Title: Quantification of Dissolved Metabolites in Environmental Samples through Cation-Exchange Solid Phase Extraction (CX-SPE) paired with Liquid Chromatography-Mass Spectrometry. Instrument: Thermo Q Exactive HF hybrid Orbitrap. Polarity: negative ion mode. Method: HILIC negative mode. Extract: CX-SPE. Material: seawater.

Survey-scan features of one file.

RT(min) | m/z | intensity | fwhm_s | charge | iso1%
11.69 | 203.997 | 4.7e4 | 8 | - | -
11.74 | 76.003 | 5.7e4 | 6 | - | -
11.74 | 224.094 | 4.0e4 | 41 | - | -
11.80 | 161.045 | 2.0e5 | 46 | - | -
11.80 | 146.045 | 1.8e5 | 16 | - | -
11.80 | 87.008 | 9.6e4 | 65 | - | -
11.80 | 152.975 | 5.1e4 | 13 | - | -
11.80 | 139.965 | 4.9e4 | 9 | - | -
11.82 | 195.030 | 5.3e4 | 9 | - | -
11.82 | 226.109 | 4.2e4 | 12 | - | -
11.84 | 78.966 | 2.1e5 | 201 | - | -
11.84 | 234.008 | 5.7e4 | 15 | - | -
11.85 | 139.006 | 1.9e5 | 69 | - | -
11.85 | 267.073 | 7.3e4 | 13 | - | -
11.88 | 212.018 | 6.8e4 | 86 | - | -
11.88 | 94.962 | 5.5e4 | 38 | - | -
11.90 | 155.035 | 4.6e4 | 27 | - | -
11.92 | 246.898 | 4.1e4 | 17 | - | -
11.93 | 230.105 | 4.8e4 | 29 | - | -
11.93 | 171.102 | 4.0e4 | 103 | - | -
11.95 | 207.992 | 1.3e5 | 13 | - | -
11.95 | 341.109 | 1.2e5 | 37 | - | -
11.97 | 61.010 | 5.5e4 | 10 | - | -
11.98 | 61.001 | 1.8e5 | 5 | - | -
11.98 | 234.922 | 9.7e4 | 52 | - | -
11.98 | 164.046 | 9.0e4 | 23 | - | -
11.98 | 322.887 | 8.1e4 | 26 | - | -
11.98 | 227.092 | 7.1e4 | 22 | - | -
11.98 | 61.003 | 6.5e4 | 10 | - | -
11.98 | 216.922 | 5.1e4 | 102 | - | -
11.98 | 78.958 | 4.8e4 | 56 | - | -
11.98 | 110.984 | 4.7e4 | 13 | - | -
11.98 | 258.922 | 4.6e4 | 60 | - | -
11.98 | 176.082 | 4.2e4 | 66 | - | -
12.00 | 114.935 | 1.3e5 | 8 | - | -
12.00 | 128.034 | 6.6e4 | 53 | - | -
12.00 | 101.035 | 5.5e4 | 15 | - | -
12.00 | 98.966 | 4.3e4 | 146 | - | -
12.01 | 200.057 | 5.6e4 | 13 | - | -
12.01 | 158.035 | 4.6e4 | 35 | - | -
12.01 | 255.100 | 4.1e4 | 42 | - | -
12.01 | 162.030 | 4.1e4 | 33 | - | -
12.03 | 66.009 | 2.4e5 | 9 | - | -
12.03 | 108.019 | 2.1e5 | 8 | - | -
12.03 | 90.009 | 2.0e5 | 15 | - | -
12.03 | 93.008 | 1.4e5 | 20 | - | -
12.03 | 133.040 | 1.1e5 | 12 | - | -
12.03 | 69.008 | 9.4e4 | 11 | - | -
12.03 | 134.071 | 9.1e4 | 17 | - | -
12.03 | 184.062 | 8.5e4 | 19 | - | -
12.03 | 165.078 | 7.5e4 | 20 | - | -
12.03 | 158.047 | 7.2e4 | 14 | - | -
12.03 | 61.027 | 6.7e4 | 20 | - | -
12.03 | 76.987 | 6.4e4 | 12 | - | -
12.03 | 94.004 | 6.2e4 | 13 | - | -
12.03 | 138.030 | 5.8e4 | 36 | - | -
12.03 | 104.024 | 5.4e4 | 17 | - | -
12.03 | 76.003 | 5.2e4 | 16 | - | -
12.03 | 158.072 | 5.2e4 | 43 | - | -
12.03 | 151.062 | 5.2e4 | 11 | - | -
12.03 | 211.074 | 5.1e4 | 17 | - | -
12.03 | 142.040 | 5.0e4 | 7 | - | -
12.03 | 79.029 | 4.7e4 | 23 | - | -
12.03 | 199.073 | 4.3e4 | 23 | - | -
12.05 | 132.019 | 4.3e4 | 14 | - | -
12.05 | 88.039 | 4.3e4 | 25 | - | -
12.06 | 227.093 | 6.5e4 | 31 | - | -
12.06 | 61.017 | 5.3e4 | 11 | - | -
12.08 | 256.915 | 4.7e4 | 49 | - | -
12.08 | 95.060 | 4.2e4 | 33 | - | -
12.08 | 137.046 | 4.1e4 | 16 | - | -
12.09 | 127.896 | 4.9e4 | 33 | - | -
12.11 | 115.075 | 1.3e5 | 102 | - | -
12.11 | 237.090 | 5.1e4 | 44 | - | -
12.13 | 94.997 | 5.3e4 | 36 | - | -
12.13 | 115.014 | 4.2e4 | 12 | - | -
12.13 | 157.086 | 4.0e4 | 23 | - | -
12.14 | 94.029 | 1.1e5 | 63 | - | -
12.14 | 184.020 | 7.6e4 | 13 | - | -
12.14 | 329.125 | 4.5e4 | 29 | - | -
12.14 | 117.045 | 4.3e4 | 17 | - | -
12.16 | 146.054 | 7.2e4 | 5 | - | -
12.16 | 96.987 | 4.3e4 | 20 | - | -
12.16 | 149.054 | 4.1e4 | 29 | - | -
12.18 | 141.000 | 1.3e5 | 25 | - | -
12.18 | 61.036 | 6.4e4 | 47 | - | -
12.19 | 114.004 | 2.9e5 | 11 | - | -
12.19 | 234.933 | 7.5e4 | 64 | - | -
12.21 | 132.029 | 1.5e5 | 21 | - | -
12.24 | 199.007 | 6.5e4 | 16 | - | -
12.24 | 94.997 | 4.9e4 | 54 | - | -
12.27 | 199.018 | 2.0e5 | 13 | - | -
12.27 | 194.940 | 1.8e5 | 132 | - | -
12.27 | 406.869 | 4.5e4 | 34 | - | -
12.29 | 159.029 | 9.9e4 | 15 | - | -
12.29 | 300.905 | 7.3e4 | 64 | - | -
12.29 | 94.963 | 4.5e4 | 12 | - | -
12.29 | 61.010 | 4.3e4 | 14 | - | -
12.29 | 110.984 | 4.1e4 | 13 | - | -
12.32 | 181.014 | 1.9e5 | 15 | - | -
